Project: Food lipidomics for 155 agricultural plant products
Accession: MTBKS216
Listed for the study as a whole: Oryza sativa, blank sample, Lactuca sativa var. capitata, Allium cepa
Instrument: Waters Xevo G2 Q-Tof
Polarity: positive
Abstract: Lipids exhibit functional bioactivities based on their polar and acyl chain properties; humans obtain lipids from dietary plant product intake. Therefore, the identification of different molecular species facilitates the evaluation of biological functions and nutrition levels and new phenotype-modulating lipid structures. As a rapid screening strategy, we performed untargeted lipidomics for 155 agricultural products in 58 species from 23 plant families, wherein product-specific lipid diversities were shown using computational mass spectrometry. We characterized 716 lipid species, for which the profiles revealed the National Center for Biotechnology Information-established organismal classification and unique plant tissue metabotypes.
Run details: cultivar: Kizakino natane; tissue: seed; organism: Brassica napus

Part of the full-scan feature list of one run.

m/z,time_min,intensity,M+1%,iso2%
893.7356,5.90,3.3e2,-,-
933.6943,5.91,1.8e3,-,-
151.0970,5.91,1.0e3,-,-
956.7692,5.91,9.7e2,-,-
704.5937,5.91,7.4e2,-,-
1044.8356,5.91,5.5e2,-,-
226.1787,5.91,5.0e2,-,-
428.3778,5.91,4.4e2,-,-
877.7522,5.91,3.9e2,-,-
854.6677,5.92,8.2e2,-,-
955.7459,5.92,7.8e2,-,-
950.6954,5.92,6.8e2,-,-
951.7158,5.92,6.8e2,-,-
195.1230,5.92,6.1e2,-,-
418.2446,5.92,4.8e2,-,-
1044.8589,5.92,3.6e2,-,-
794.6825,5.93,1.3e3,-,-
894.6985,5.93,7.4e2,-,-
877.7080,5.93,7.4e2,-,-
957.7596,5.93,5.3e2,-,-
961.7754,5.93,3.4e2,-,-
872.7122,5.94,9.5e2,82,-
450.3325,5.94,7.5e2,-,-
195.1250,5.94,7.4e2,-,-
933.7776,5.94,7.1e2,-,-
752.6146,5.94,6.4e2,-,-
895.7143,5.94,5.4e2,-,-
939.7754,5.94,5.1e2,-,-
868.7233,5.94,4.5e2,-,-
914.7472,5.94,4.4e2,-,-
829.6726,5.94,4.2e2,-,-
753.6392,5.94,3.6e2,-,-
1002.8067,5.94,3.5e2,-,-
883.7147,5.95,9.4e2,-,-
1005.7757,5.95,5.8e2,-,-
966.7677,5.95,5.8e2,-,-
795.7016,5.95,5.7e2,-,-
413.2630,5.95,5.5e2,-,-
953.7857,5.95,4.2e2,-,-
163.1366,5.95,3.8e2,-,-
784.5865,5.95,3.5e2,-,-
947.7636,5.96,1.5e3,-,-
944.7703,5.96,1.4e3,-,-
1021.7845,5.96,6.6e2,-,-
937.7546,5.96,6.5e2,-,-
449.3383,5.96,4.1e2,-,-
872.7496,5.96,3.9e2,-,-
420.3257,5.97,1.5e3,-,-
427.3816,5.97,1.4e3,-,-
936.7311,5.97,7.8e2,-,-
652.5870,5.97,5.6e2,-,-
114.0924,5.97,5.6e2,-,-
963.7684,5.97,5.0e2,-,-
252.1825,5.97,5.0e2,-,-
988.8106,5.97,3.8e2,-,-
926.7588,5.98,1.4e3,-,-
228.1958,5.98,1.1e3,-,-
449.3325,5.98,8.7e2,-,-
971.7923,5.98,8.5e2,-,-
251.1926,5.98,7.7e2,-,-
913.7417,5.98,7.4e2,-,-
909.7212,5.98,7.3e2,-,-
604.5685,5.98,5.8e2,-,-
891.7278,5.98,4.7e2,-,-
934.8020,5.98,3.9e2,-,-
924.7220,5.99,1.0e3,48,-
953.7365,5.99,7.7e2,-,-
916.7518,5.99,7.0e2,-,-
199.1730,5.99,5.9e2,-,-
947.8081,5.99,5.2e2,-,-
642.5525,5.99,4.0e2,-,-
948.7885,6.00,1.8e3,-,-
949.7769,6.00,1.6e3,-,-
279.1590,6.00,1.2e3,-,-
1004.7614,6.00,1.1e3,-,-
692.5846,6.00,3.5e2,-,-
122.1269,6.00,3.3e2,-,-
920.7736,6.00,6.7e2,-,-
123.9322,6.00,5.3e2,-,-
605.5698,6.00,4.3e2,-,-
892.7280,6.00,4.0e2,-,-
913.7141,6.00,3.6e2,-,-
655.5699,6.01,1.4e3,-,-
425.3749,6.01,1.0e3,-,-
778.6516,6.01,8.6e2,48,-
683.6090,6.01,7.1e2,-,-
962.7267,6.01,5.7e2,-,-
167.0357,6.01,5.3e2,-,-
139.0508,6.01,4.4e2,-,-
883.7055,6.02,1.3e3,-,-
371.3239,6.02,1.1e3,-,-
943.7679,6.02,1.1e3,-,-
895.7124,6.02,6.1e2,-,-
607.5244,6.02,5.0e2,-,-
164.9571,6.02,3.6e2,-,-
258.1209,6.02,3.3e2,-,-
251.1796,6.03,1.7e3,-,-
816.6717,6.03,1.5e3,-,-
920.7476,6.03,1.3e3,-,-
882.7071,6.03,1.2e3,-,-
642.5849,6.03,1.2e3,-,-
607.5447,6.03,8.1e2,-,-
740.6361,6.03,5.5e2,46,-
111.0923,6.03,4.6e2,-,-
818.6734,6.03,4.2e2,-,-
237.1733,6.04,6.7e2,-,-
929.6480,6.04,5.0e2,-,-
821.6320,6.04,4.8e2,-,-
267.1425,6.04,4.5e2,-,-
855.7104,6.04,4.4e2,-,-
953.7146,6.04,3.9e2,-,-
955.7505,6.04,3.6e2,-,-
918.7297,6.06,1.1e3,-,-
784.6656,6.06,1.1e3,-,-
919.7454,6.06,7.0e2,-,-
102.0919,6.06,5.9e2,-,-
684.6662,6.06,3.9e2,-,-
942.7821,6.07,1.1e3,-,-
893.7233,6.07,8.6e2,69,-
950.7206,6.07,6.4e2,-,-
171.1324,6.07,5.8e2,-,-
1044.7897,6.07,5.5e2,-,-
237.1644,6.07,3.9e2,-,-
810.6838,6.07,3.3e2,-,-
684.6437,6.08,1.4e3,61,-
694.5931,6.08,8.7e2,-,-
782.6688,6.08,7.2e2,-,-
207.1605,6.08,5.7e2,-,-
973.7915,6.08,5.5e2,-,-
893.6991,6.08,4.7e2,-,-
935.6895,6.08,4.0e2,-,-
760.2153,6.09,1.2e3,-,-
917.7375,6.09,9.2e2,-,-
804.6535,6.09,7.5e2,-,-
710.6209,6.09,6.2e2,-,-
768.6434,6.09,6.0e2,-,-
444.3998,6.09,5.7e2,-,-
826.7045,6.09,5.2e2,-,-
193.1424,6.09,4.8e2,-,-
226.1802,6.09,4.3e2,-,-
796.6692,6.09,4.3e2,-,-
958.7837,6.09,4.2e2,-,-
477.3746,6.09,4.0e2,-,-
945.7395,6.11,1.4e3,-,-
949.7582,6.11,1.2e3,-,-
606.5479,6.11,7.5e2,-,-
722.6298,6.11,6.3e2,-,-
985.7714,6.11,4.5e2,-,-
842.6715,6.11,4.2e2,-,-
901.7407,6.11,4.0e2,-,-
171.1527,6.13,1.4e3,-,-
870.7103,6.13,8.1e2,73,-
925.6962,6.13,5.9e2,-,-
874.7111,6.13,5.0e2,-,-
806.6598,6.13,4.8e2,-,-
400.3529,6.13,4.6e2,-,-
401.2121,6.13,4.4e2,-,-
305.2561,6.13,3.9e2,-,-
167.0328,6.13,3.5e2,-,-
988.8109,6.13,3.3e2,-,-
974.7927,6.15,1.0e3,-,-
842.6889,6.15,9.7e2,-,-
672.5619,6.15,9.1e2,-,-
913.6956,6.15,6.1e2,-,-
834.6864,6.15,5.2e2,-,-
199.1771,6.15,3.8e2,-,-
605.5572,6.16,1.5e3,-,-
121.1285,6.16,7.3e2,-,-
338.3379,6.16,6.2e2,-,-
797.6333,6.16,4.7e2,-,-
960.7973,6.16,3.8e2,-,-
207.1674,6.16,3.7e2,-,-
645.5438,6.18,7.1e2,-,-
934.8273,6.18,6.8e2,-,-
786.6088,6.18,6.1e2,-,-
954.7397,6.18,5.2e2,-,-
833.6925,6.18,4.9e2,-,-
226.1855,6.18,4.8e2,-,-
229.1989,6.18,4.0e2,-,-
894.7522,6.18,3.5e2,-,-
880.7294,6.19,1.0e3,-,-
881.6966,6.19,8.1e2,-,-
860.7312,6.19,7.9e2,-,-
195.1256,6.19,6.6e2,-,-
918.7743,6.19,6.2e2,-,-
518.2894,6.19,5.7e2,-,-
725.6161,6.19,3.8e2,-,-
279.1579,6.21,1.1e3,-,-
879.7711,6.21,7.0e2,-,-
393.2926,6.21,5.9e2,-,-
616.5538,6.21,5.6e2,-,-
942.7656,6.21,5.3e2,-,-
898.7600,6.21,5.2e2,-,-
400.3487,6.21,3.4e2,-,-
427.3801,6.22,1.5e3,-,-
934.7810,6.22,9.3e2,-,-
950.7923,6.22,8.4e2,-,-
631.5634,6.22,6.1e2,-,-
958.8211,6.22,4.4e2,-,-
205.0863,6.22,3.8e2,-,-
428.3886,6.22,3.6e2,-,-
918.7373,6.22,3.4e2,-,-
880.6997,6.22,1.8e3,-,-
879.7539,6.22,1.1e3,-,-
969.8061,6.22,8.2e2,-,-
234.0516,6.22,5.4e2,-,-
441.3744,6.22,4.5e2,-,-
922.7385,6.22,4.5e2,-,-
114.0941,6.22,4.4e2,-,-
477.3560,6.22,3.7e2,-,-
919.7546,6.23,1.0e3,-,-
895.7351,6.23,8.9e2,-,-
823.6358,6.23,8.2e2,-,-
1006.7994,6.23,6.5e2,-,-
1001.8020,6.23,5.4e2,-,-
1024.7937,6.23,4.8e2,-,-
207.1587,6.23,3.9e2,-,-
1046.8654,6.23,3.7e2,-,-
129.1032,6.25,1.7e3,-,-
698.2541,6.25,1.2e3,-,-
195.1223,6.25,6.1e2,-,-
517.3042,6.25,5.8e2,-,-
956.8109,6.25,4.0e2,-,-
729.6252,6.25,4.0e2,-,-
831.7058,6.25,3.7e2,-,-
568.5095,6.26,1.7e3,-,-
569.5106,6.26,1.2e3,-,-
712.6102,6.26,8.6e2,-,-
830.6814,6.26,8.0e2,-,-
433.3154,6.26,7.7e2,-,-
193.1449,6.26,6.7e2,-,-
959.7955,6.26,3.8e2,-,-
939.7408,6.27,9.4e2,-,-
807.6863,6.27,5.9e2,-,-
890.6906,6.27,5.5e2,-,-
726.6381,6.27,5.3e2,-,-
237.1726,6.27,4.2e2,-,-
146.9833,6.27,4.0e2,-,-
898.7368,6.27,3.9e2,-,-
309.2316,6.28,6.3e2,-,-
871.5391,6.28,4.9e2,-,-
127.1130,6.28,4.3e2,-,-
1024.8288,6.28,4.2e2,-,-
293.1775,6.28,3.9e2,-,-
952.8077,6.30,6.2e2,-,-
943.7578,6.30,5.4e2,-,-
517.2818,6.30,4.6e2,-,-
156.1112,6.30,3.4e2,-,-
251.1847,6.32,1.4e3,-,-
668.6389,6.32,1.2e3,-,-
846.7263,6.32,7.4e2,-,-
951.7869,6.32,7.2e2,-,-
844.7013,6.32,6.4e2,-,-
933.6660,6.32,5.4e2,-,-
544.5053,6.32,4.8e2,-,-
258.1126,6.32,3.6e2,-,-
876.7125,6.34,1.1e3,-,-
422.2815,6.34,4.3e2,-,-
980.7937,6.34,3.9e2,-,-
892.7225,6.34,3.8e2,-,-
953.7219,6.35,9.4e2,-,-
195.1225,6.35,6.5e2,-,-
724.6227,6.35,4.0e2,-,-
164.9618,6.35,3.4e2,-,-
400.3526,6.35,3.3e2,-,-
944.7790,6.37,1.1e3,-,-
872.7235,6.37,1.0e3,-,-
931.6709,6.37,9.5e2,-,-
619.5784,6.37,6.1e2,-,-
237.1684,6.37,4.5e2,-,-
198.1615,6.37,3.8e2,-,-
873.7254,6.38,9.5e2,-,-
167.0336,6.38,7.1e2,-,-
433.3296,6.38,5.2e2,-,-
966.7818,6.38,3.5e2,-,-
856.6932,6.39,1.7e3,63,-
519.2890,6.39,1.2e3,-,-
1026.8105,6.39,6.9e2,-,-
393.2856,6.39,4.8e2,-,-
962.7587,6.39,4.5e2,-,-
114.0896,6.39,3.8e2,-,-
568.4990,6.41,8.3e2,-,-
838.6513,6.41,7.5e2,-,-
199.1677,6.41,5.8e2,-,-
228.1968,6.43,1.6e3,-,-
924.7580,6.43,1.1e3,-,-
919.7524,6.43,1.0e3,-,-
872.7337,6.43,1.0e3,63,-
767.6434,6.43,5.8e2,-,-
957.7639,6.43,5.7e2,-,-
309.2220,6.43,4.8e2,-,-
938.7307,6.45,8.6e2,-,-
931.6363,6.45,8.1e2,-,-
421.3318,6.45,6.4e2,-,-
927.6890,6.45,5.8e2,-,-
1027.8210,6.45,4.9e2,-,-
899.7665,6.45,4.0e2,-,-
139.0444,6.45,3.4e2,-,-
854.6653,6.46,8.6e2,-,-
933.6953,6.46,8.1e2,-,-
932.6765,6.46,7.6e2,-,-
895.7704,6.46,6.7e2,-,-
957.8031,6.46,4.9e2,-,-
400.3448,6.46,4.4e2,-,-
295.2214,6.46,4.4e2,-,-
568.5203,6.46,4.3e2,-,-
920.7772,6.48,1.6e3,-,-
969.7827,6.48,6.9e2,95,-
834.7279,6.48,4.4e2,-,-
111.0935,6.48,4.0e2,-,-
922.7734,6.50,1.6e3,-,-
1002.8105,6.50,4.4e2,79,-
1022.8443,6.50,3.6e2,-,-
948.8003,6.53,1.8e3,-,-
927.7559,6.53,1.1e3,-,-
961.8133,6.53,9.8e2,-,-
279.1563,6.53,9.7e2,-,-
898.7320,6.53,6.6e2,-,-
990.8265,6.53,5.6e2,-,-
975.8419,6.53,4.8e2,-,-
427.3773,6.55,1.8e3,-,-
897.7522,6.55,1.3e3,-,-
670.6153,6.55,8.3e2,-,-
904.7616,6.55,7.0e2,-,-
163.1316,6.55,3.5e2,-,-
913.6604,6.57,1.6e3,-,-
195.1232,6.57,9.1e2,-,-
670.6000,6.57,9.0e2,-,-
193.1458,6.57,7.2e2,-,-
117.0919,6.57,6.3e2,-,-
936.7179,6.57,6.2e2,-,-
891.7350,6.57,4.2e2,-,-
444.3945,6.59,6.6e2,-,-
893.7198,6.59,5.1e2,-,-
895.7364,6.59,5.1e2,-,-
164.9582,6.59,4.6e2,-,-
958.8061,6.62,1.6e3,-,-
892.6956,6.62,1.3e3,-,-
309.2299,6.62,6.9e2,-,-
871.7312,6.62,4.6e2,-,-
1025.8248,6.62,4.2e2,-,-
416.3658,6.62,3.3e2,-,-
832.2409,6.64,1.7e3,-,-
833.2544,6.64,8.5e2,-,-
449.3327,6.64,5.8e2,-,-
923.7795,6.64,4.8e2,-,-
944.7559,6.64,3.4e2,-,-
954.8210,6.65,1.2e3,-,-
902.7723,6.65,6.2e2,-,-
669.6309,6.65,5.9e2,-,-
956.7484,6.65,5.0e2,-,-
956.7817,6.67,1.6e3,-,-
891.6947,6.67,1.6e3,-,-
960.8142,6.67,1.1e3,-,-
851.7121,6.67,9.7e2,-,-
668.6459,6.67,4.0e2,-,-
875.7535,6.68,1.1e3,81,-
892.7131,6.68,7.5e2,-,-
669.6046,6.68,7.3e2,-,-
421.3175,6.68,5.7e2,-,-
1029.8448,6.68,4.7e2,-,-
933.6987,6.70,1.6e3,82,64
880.7406,6.70,5.3e2,-,-
913.5947,6.70,4.2e2,-,-
427.3707,6.71,1.5e3,-,-
309.2238,6.71,5.9e2,-,-
428.3820,6.71,4.9e2,-,-
982.8001,6.71,4.9e2,90,74
418.2302,6.71,4.2e2,-,-
384.3410,6.71,4.1e2,-,-
901.7480,6.72,1.3e3,88,-
955.7766,6.72,1.2e3,-,-
973.7957,6.72,8.1e2,-,-
950.7985,6.72,5.6e2,-,-
907.7955,6.72,4.2e2,-,-
936.7240,6.73,6.8e2,-,-
831.7295,6.73,5.6e2,-,-
644.5933,6.73,4.8e2,-,-
846.7120,6.73,4.5e2,-,-
961.8094,6.73,4.0e2,-,-
199.1682,6.73,3.6e2,-,-
123.9298,6.73,3.4e2,-,-
967.7826,6.73,3.4e2,-,-
444.4022,6.74,9.4e2,-,-
937.7613,6.74,9.4e2,-,-
207.1587,6.74,6.2e2,-,-
830.7233,6.74,5.4e2,-,-
939.7860,6.74,4.7e2,-,-
961.8387,6.74,4.7e2,-,-
923.7697,6.74,4.5e2,-,-
1000.8277,6.74,4.3e2,82,-
975.8150,6.74,3.7e2,-,-
251.1848,6.75,1.8e3,-,-
772.2658,6.75,1.2e3,-,-
936.7921,6.75,9.2e2,-,-
957.8073,6.75,7.8e2,-,-
111.0893,6.75,7.2e2,-,-
890.6807,6.75,5.4e2,-,-
520.3018,6.75,3.7e2,-,-
149.0252,6.77,1.4e3,-,-
